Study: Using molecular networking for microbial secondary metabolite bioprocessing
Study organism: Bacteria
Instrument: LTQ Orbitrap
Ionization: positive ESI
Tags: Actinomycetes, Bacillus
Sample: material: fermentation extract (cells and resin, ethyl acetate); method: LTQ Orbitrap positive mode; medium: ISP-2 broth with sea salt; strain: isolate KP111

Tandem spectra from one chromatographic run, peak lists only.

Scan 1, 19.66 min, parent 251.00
Mz 174.992 Int 100, Mz 98.984 Int 81, Mz 204.241 Int 18, Mz 131.908 Int 3, Mz 152.856 Int 3, Mz 98.125 Int 2, Mz 81.872 Int 2, Mz 225.040 Int 2, Mz 206.159 Int 2, Mz 72.078 Int 2

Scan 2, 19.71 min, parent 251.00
Mz 174.992 Int 100, Mz 98.984 Int 74, Mz 204.241 Int 20, Mz 199.012 Int 4, Mz 161.200 Int 4, Mz 204.157 Int 3, Mz 87.042 Int 2, Mz 141.111 Int 2, Mz 240.725 Int 2, Mz 136.180 Int 2

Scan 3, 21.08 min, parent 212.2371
Mz 212.237 Int 100, Mz 204.244 Int 43, Mz 204.160 Int 10, Mz 161.196 Int 9, Mz 199.008 Int 8, Mz 96.082 Int 7, Mz 170.903 Int 6, Mz 80.105 Int 6, Mz 182.147 Int 5, Mz 69.067 Int 5

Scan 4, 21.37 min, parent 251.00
Mz 174.992 Int 100, Mz 98.984 Int 79, Mz 204.241 Int 20, Mz 204.155 Int 4, Mz 125.054 Int 3, Mz 172.906 Int 3, Mz 196.906 Int 3, Mz 216.780 Int 3, Mz 185.118 Int 3, Mz 202.135 Int 3

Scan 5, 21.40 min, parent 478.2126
Mz 317.128 Int 100, Mz 303.149 Int 72, Mz 361.154 Int 15, Mz 349.155 Int 14, Mz 273.818 Int 12, Mz 204.243 Int 9, Mz 460.202 Int 7, Mz 174.092 Int 4, Mz 284.078 Int 2

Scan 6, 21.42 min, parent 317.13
Mz 271.123 Int 100, Mz 257.107 Int 50, Mz 273.138 Int 33, Mz 204.245 Int 24, Mz 188.071 Int 14, Mz 130.065 Int 12, Mz 273.817 Int 8, Mz 272.298 Int 8, Mz 284.077 Int 8, Mz 272.249 Int 7

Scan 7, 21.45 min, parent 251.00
Mz 174.992 Int 100, Mz 98.984 Int 77, Mz 204.244 Int 24, Mz 199.004 Int 5, Mz 94.029 Int 3, Mz 110.125 Int 3, Mz 81.983 Int 3, Mz 82.047 Int 3, Mz 75.889 Int 3, Mz 62.894 Int 2

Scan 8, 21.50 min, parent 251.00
Mz 174.992 Int 100, Mz 98.984 Int 72, Mz 204.244 Int 21, Mz 204.160 Int 4, Mz 199.008 Int 3, Mz 73.092 Int 3, Mz 166.111 Int 3, Mz 87.911 Int 3, Mz 166.089 Int 2, Mz 199.048 Int 2

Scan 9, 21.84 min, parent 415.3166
Mz 397.305 Int 100, Mz 201.123 Int 34, Mz 219.134 Int 15, Mz 315.300 Int 10, Mz 273.818 Int 3, Mz 204.240 Int 2, Mz 165.102 Int 2

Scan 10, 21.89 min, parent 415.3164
Mz 397.306 Int 100, Mz 201.123 Int 35, Mz 219.134 Int 14, Mz 315.300 Int 9, Mz 165.102 Int 3, Mz 204.243 Int 2

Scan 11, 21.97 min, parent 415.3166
Mz 397.306 Int 100, Mz 201.123 Int 34, Mz 219.134 Int 15, Mz 315.300 Int 10, Mz 398.309 Int 6, Mz 273.818 Int 6, Mz 204.242 Int 5, Mz 165.102 Int 2

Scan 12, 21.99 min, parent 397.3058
Mz 201.123 Int 100, Mz 273.818 Int 16, Mz 165.102 Int 16, Mz 204.246 Int 11, Mz 183.113 Int 10, Mz 284.079 Int 4, Mz 204.236 Int 3, Mz 328.985 Int 3, Mz 161.203 Int 3, Mz 264.104 Int 3
